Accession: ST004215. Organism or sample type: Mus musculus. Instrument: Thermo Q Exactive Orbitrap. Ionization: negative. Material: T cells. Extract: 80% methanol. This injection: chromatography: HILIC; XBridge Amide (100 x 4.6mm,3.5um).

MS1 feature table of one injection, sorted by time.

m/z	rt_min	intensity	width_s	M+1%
119.0304	19.60	1.1e5	36	-
130.0953	19.60	1.1e5	78	-
130.0973	19.60	7.1e4	32	-
162.0560	19.60	2.9e4	49	-
149.0244	19.60	2.7e4	17	-
123.0281	19.63	1.5e5	80	-
105.0015	19.63	4.2e4	162	-
131.0544	19.63	3.7e4	37	-
181.0619	19.63	3.3e4	105	-
257.1617	19.63	2.9e4	56	-
232.9788	19.65	8.4e4	154	-
60.0198	19.65	3.1e4	12	-
118.0410	19.65	3.1e4	81	-
207.0508	19.65	3.0e4	9	-
140.0717	19.68	3.0e4	22	-
131.0759	19.71	8.5e4	53	-
141.0305	19.71	5.3e4	93	-
129.0950	19.71	4.7e4	97	-
138.0561	19.71	3.2e4	134	-
158.9700	19.71	2.9e4	43	-
89.0350	19.74	1.5e5	8	-
89.0306	19.74	9.6e4	27	-
131.1125	19.74	3.6e4	25	-
119.0499	19.74	3.2e4	27	-
144.0303	19.74	2.9e4	78	-
118.0226	19.74	2.9e4	12	-
130.0827	19.77	3.4e5	36	-
89.0023	19.80	2.8e5	42	-
178.0510	19.80	4.0e4	15	-
129.2092	19.80	3.7e4	104	-
185.0121	19.80	3.0e4	147	-
131.2284	19.80	2.9e4	105	-
112.0039	19.80	2.9e4	61	-
131.0840	19.82	1.4e5	27	-
156.9975	19.82	8.5e4	12	-
248.9730	19.82	6.9e4	61	-
85.0298	19.82	3.9e4	66	-
120.0383	19.85	5.8e5	15	-
113.0244	19.85	1.1e5	548	-
119.0171	19.88	1.4e5	351	-
131.0665	19.88	9.4e4	43	-
90.0307	19.88	4.3e4	12	-
118.0591	19.88	3.4e4	165	-
96.0091	19.88	3.3e4	136	-
91.0554	19.91	8.2e4	104	-
119.0008	19.91	4.0e4	20	-
136.0484	19.91	3.6e4	65	-
135.0663	19.91	2.8e4	15	-
130.0825	19.94	3.1e5	46	-
89.0477	19.94	2.7e5	7	-
89.0156	19.94	1.3e5	17	-
130.1279	19.94	1.2e5	7	-
129.0597	19.94	9.0e4	101	-
160.9114	19.94	7.6e4	39	-
89.0432	19.94	3.5e4	27	-
129.0952	19.97	5.3e4	82	-
116.1056	19.97	4.8e4	12	-
131.1122	19.97	4.7e4	10	-
130.0987	19.97	3.3e4	70	-
90.0189	19.97	2.8e4	37	-
119.0305	19.99	1.0e5	39	-
187.0419	19.99	7.9e4	46	-
90.0307	19.99	4.2e4	7	-
89.0337	20.02	1.5e5	8	-
110.0247	20.02	1.0e5	497	-
89.0469	20.05	2.7e5	22	-
129.0388	20.05	2.0e5	17	-
88.9361	20.05	1.3e5	12	-
130.0831	20.08	2.4e5	17	-
208.9344	20.08	1.6e5	210	-
60.9929	20.08	1.5e5	43	-
129.0510	20.08	1.1e5	24	-
210.9314	20.08	6.9e4	127	-
678.1653	20.08	5.5e4	17	-
60.0198	20.08	3.4e4	12	-
85.0662	20.11	4.3e4	95	-
94.9719	20.11	2.9e4	53	-
129.0194	20.14	2.0e5	20	-
131.0840	20.14	1.2e5	15	-
165.0193	20.14	6.6e4	10	-
89.0381	20.14	3.8e4	22	-
137.0437	20.16	5.6e4	160	-
89.0218	20.19	4.9e5	22	-
131.0349	20.19	2.2e5	93	-
89.0341	20.19	1.4e5	7	-
111.0087	20.19	1.3e5	10	-
147.0298	20.19	1.1e5	34	-
130.1280	20.22	1.1e5	14	-
129.0509	20.22	1.1e5	41	-
131.0763	20.22	9.6e4	82	-
131.0661	20.22	9.2e4	19	-
130.1044	20.22	5.4e4	15	-
131.1112	20.22	4.6e4	137	-
119.0705	20.22	4.0e4	10	-
149.0472	20.22	3.3e4	22	-
130.0397	20.22	2.9e4	84	-
175.0612	20.22	2.8e4	53	-
187.0013	20.25	1.7e5	424	-
129.0608	20.25	1.1e5	345	-
127.0013	20.25	7.3e4	29	-
103.0036	20.25	4.8e4	43	-
119.0308	20.28	1.1e5	17	-
89.0353	20.28	9.4e4	20	-
130.0711	20.28	4.5e4	22	-
118.0145	20.28	2.9e4	22	-
60.0198	20.28	2.8e4	22	-
173.0091	20.31	4.3e5	31	-
129.0194	20.31	2.0e5	15	-
89.0155	20.31	1.4e5	12	-
178.9726	20.31	1.2e5	12	-
78.9592	20.31	6.2e4	14	-
194.9465	20.33	2.1e5	14	-
89.0340	20.33	1.3e5	19	-
232.9021	20.33	3.5e4	9	-
176.9359	20.33	3.5e4	9	-
174.9925	20.33	2.8e4	27	-
134.8945	20.36	1.4e5	17	-
89.0182	20.36	1.0e5	12	-
119.0201	20.36	2.8e4	37	-
98.9667	20.39	4.2e5	132	-
201.0254	20.39	1.8e5	29	-
217.0028	20.39	1.4e5	27	-
156.9975	20.39	1.0e5	70	-
98.9719	20.39	5.7e4	12	-
174.9469	20.39	4.6e4	12	-
158.9940	20.39	4.1e4	24	-
96.9874	20.39	3.4e4	34	-
96.9760	20.39	3.4e4	27	-
130.0984	20.39	3.0e4	57	-
170.9022	20.39	2.9e4	24	-
89.0472	20.42	2.6e5	34	-
129.0389	20.42	1.9e5	64	-
190.0178	20.42	3.6e4	26	-
176.9493	20.42	3.0e4	12	-
89.0016	20.45	2.0e5	34	-
174.9537	20.45	3.0e4	19	-
131.0839	20.51	7.5e4	15	-
89.0477	20.53	1.7e5	12	-
129.0194	20.53	1.3e5	9	-
130.0511	20.56	1.9e5	59	-
129.0510	20.56	9.9e4	62	-
131.0668	20.56	8.4e4	35	-
116.1057	20.56	3.0e4	26	-
119.0305	20.59	1.1e5	22	-
89.0209	20.68	2.0e5	14	-
92.0345	20.71	4.3e5	10	-
131.0783	20.73	3.8e4	26	-
89.0474	20.76	1.7e5	7	-
221.1028	20.79	3.8e4	156	-
119.0010	20.79	3.7e4	34	-
92.0345	20.85	4.2e5	26	-
89.0469	20.85	1.7e5	16	-
131.0765	20.85	8.7e4	24	-
131.0840	20.85	6.6e4	28	-
89.0342	20.88	8.7e4	37	-
89.0149	20.88	7.9e4	38	-
89.0366	20.88	4.9e4	19	-
89.0145	20.94	9.5e4	10	-
149.0453	20.94	5.0e4	56	-
116.0772	20.99	3.9e4	26	-
129.0194	21.02	1.0e5	31	-
129.0645	21.05	2.8e4	43	-
119.0419	21.08	3.4e4	67	-
119.0492	21.08	3.2e4	64	-
130.0824	21.14	1.2e5	40	-
129.0508	21.14	8.2e4	40	-
75.0089	21.23	5.0e5	24	3
131.0786	21.23	2.8e4	10	-
119.0307	21.26	1.3e5	24	-
118.9995	21.26	6.0e4	36	-
131.0314	21.29	3.8e4	24	-
92.0345	21.40	3.5e5	14	-
89.0478	21.40	1.4e5	10	-
120.0351	21.40	5.9e4	76	-
131.0840	21.43	5.8e4	28	-
129.0953	21.46	3.9e4	40	-
222.9678	21.46	2.9e4	52	-
130.0510	21.52	1.4e5	14	-
129.0194	21.52	9.4e4	26	-
131.0782	21.57	3.2e4	50	-
145.0508	21.60	8.5e4	31	-
89.0469	21.63	1.7e5	9	-
131.0349	21.63	1.4e5	16	-
130.0826	21.63	1.2e5	64	-
130.0832	21.63	1.0e5	38	-
119.0695	21.63	6.4e4	21	-
89.1126	21.66	1.1e5	52	-
89.0148	21.66	9.4e4	21	-
119.0253	21.66	3.2e4	73	-
129.2092	21.66	2.9e4	47	-
89.0475	21.69	1.4e5	7	-
89.0341	21.69	6.9e4	23	-
89.0343	21.75	6.8e4	12	-
131.0840	21.75	4.9e4	23	-
89.0153	21.78	8.9e4	10	-
88.9361	21.78	6.1e4	54	-
89.0365	21.78	4.2e4	24	-
119.0202	21.78	3.6e4	19	-
116.0676	21.78	3.4e4	40	-
130.0710	21.78	2.9e4	33	-
87.0090	21.80	5.8e5	24	-
119.0307	21.80	1.5e5	45	-
89.0016	21.80	1.4e5	10	-
130.0510	21.80	1.4e5	19	-
89.0350	21.80	5.9e4	7	-
119.0418	21.80	3.5e4	26	-
75.0089	21.83	4.4e5	36	-
92.0345	21.83	3.2e5	10	-
89.0182	21.83	6.5e4	12	-
89.0161	21.86	6.1e4	12	-
131.0349	21.89	1.0e5	7	-
92.0345	21.92	2.7e5	7	-
145.0506	21.92	5.6e4	7	-
119.0309	21.95	1.3e5	49	-
149.0454	21.95	3.8e4	53	-
89.0334	21.98	5.5e4	14	-
131.0840	21.98	4.5e4	23	-
130.0511	22.01	1.1e5	35	-
119.0502	22.01	3.5e4	40	-
129.0508	22.04	7.6e4	67	-
129.0517	22.04	7.3e4	42	-
227.0047	22.07	9.3e4	272	-
145.0508	22.07	5.5e4	7	-
118.9996	22.09	6.7e4	21	-
131.0665	22.09	5.5e4	35	-
89.0014	22.12	1.1e5	10	-
89.0306	22.18	4.7e4	12	-
119.0446	22.18	3.2e4	14	-
89.0343	22.21	5.6e4	10	-
116.0760	22.21	3.5e4	38	-
119.0306	22.24	1.4e5	21	-
89.0024	22.24	1.3e5	12	-
130.0831	22.27	6.5e4	9	-
89.0013	22.36	6.0e4	10	-
89.0150	22.39	6.0e4	40	-
119.0307	22.44	1.5e5	30	-
130.0821	22.47	7.8e4	23	-
119.0704	22.50	6.8e4	55	-
115.0400	22.53	5.3e5	18	-
92.0346	22.56	2.2e5	12	-
130.0509	22.56	8.8e4	7	-
131.0840	22.56	3.5e4	87	-
116.0673	22.59	2.9e4	27	-
119.0253	22.62	3.1e4	11	-
119.0309	22.65	1.5e5	23	-
145.0507	22.74	5.1e4	69	-
89.0024	22.77	1.0e5	19	-
130.0823	22.77	7.7e4	51	-
131.0662	22.77	5.9e4	62	-
89.0340	22.77	5.5e4	16	-
129.0510	22.77	5.5e4	51	-
119.0306	22.80	1.5e5	26	-
118.9998	22.80	6.5e4	39	-
116.0678	22.80	3.1e4	39	-
130.0510	22.86	9.7e4	19	-
89.0018	22.86	9.7e4	14	-
119.0495	22.86	3.4e4	32	-
131.0763	22.94	4.5e4	9	-
130.1272	22.97	3.3e4	70	-
116.0677	22.97	2.9e4	46	-
119.0184	23.06	6.2e4	19	-
89.0147	23.09	3.8e4	21	-
144.0454	23.12	4.2e5	679	-
89.0474	23.12	1.0e5	23	-
130.0510	23.12	8.4e4	18	-
119.0694	23.12	7.6e4	25	-
119.0419	23.18	3.8e4	88	-
89.0339	23.24	4.1e4	20	-
119.0498	23.24	3.5e4	30	-
119.0000	23.27	6.6e4	18	-
87.0090	23.30	3.6e5	30	-
92.0346	23.30	1.8e5	61	-
131.0765	23.30	4.5e4	23	-
119.0307	23.33	1.5e5	42	-
89.0475	23.39	8.7e4	16	-
119.0702	23.39	7.0e4	29	-
89.0153	23.39	4.2e4	34	-
60.9929	23.45	2.1e5	149	-
89.0343	23.45	4.1e4	9	-
98.9667	23.48	3.2e5	67	-
131.0349	23.48	8.7e4	34	-
88.9361	23.60	4.5e4	18	-
119.0308	23.63	1.6e5	52	-
130.0827	23.63	7.5e4	73	-
116.0675	23.63	2.7e4	45	-
129.0509	23.66	4.4e4	36	-
119.0445	23.66	2.8e4	43	-
60.9929	23.69	2.1e5	14	-
119.0176	23.72	5.9e4	29	-
130.0510	23.75	8.5e4	38	-
98.9667	23.78	3.7e5	32	-
119.0308	23.84	1.8e5	54	-
130.0827	23.84	7.2e4	52	-
89.0024	23.84	7.1e4	32	-
129.0510	23.84	4.4e4	46	-
89.0151	23.84	3.3e4	25	-
131.0907	23.87	4.4e5	14	-
119.0495	23.87	2.8e4	21	-
60.0166	23.90	3.0e4	9	-
119.0691	23.92	6.9e4	14	-
122.0247	23.96	5.8e5	13	-
131.0765	23.96	4.1e4	29	-
131.0349	24.02	6.9e4	45	-
119.0179	24.10	5.1e4	16	-
89.0344	24.13	2.8e4	18	-
131.0766	24.25	3.5e4	27	-
131.0907	24.28	4.5e5	11	-
60.9929	24.28	2.5e5	32	-
119.0309	24.28	1.7e5	34	-
130.0510	24.31	7.1e4	25	-
130.0826	24.31	5.9e4	23	-
142.9961	24.31	2.8e4	93	-
119.0696	24.34	8.2e4	25	-
158.9700	24.34	3.9e4	98	-
60.9929	24.37	3.0e5	14	-
99.0062	24.40	7.1e4	151	-
131.0840	24.40	2.9e4	50	-
114.9802	24.46	3.0e4	30	-
131.0758	24.49	2.9e4	18	-
118.9997	24.52	7.5e4	11	-
89.0018	24.52	5.2e4	12	-
98.9667	24.55	4.0e5	20	-
130.0824	24.55	6.8e4	23	-
176.8433	24.58	3.4e4	12	-
60.0198	24.58	2.8e4	11	-
88.0406	24.61	2.7e5	61	-
94.9806	24.61	2.2e5	144	-
166.9837	24.61	1.0e5	272	-
119.1709	24.64	9.5e4	25	-
220.9709	24.64	9.2e4	25	-
130.0510	24.64	7.5e4	14	-
222.9678	24.64	4.4e4	21	-
196.9942	24.64	3.1e4	39	-
119.0304	24.67	2.1e5	34	-
232.9788	24.67	1.3e5	43	-
122.0247	24.73	5.5e5	43	-
119.0176	24.78	9.3e4	23	-
119.0306	24.81	2.6e5	24	-
212.9275	24.81	9.1e4	14	-
232.9244	24.81	3.9e4	18	-
60.0182	24.84	4.9e4	9	-
129.0504	24.84	4.4e4	12	-
175.0011	24.87	3.9e4	17	-
119.0384	24.90	2.6e5	12	-
130.9572	24.90	1.4e5	23	-
434.2664	24.93	8.1e4	9	-
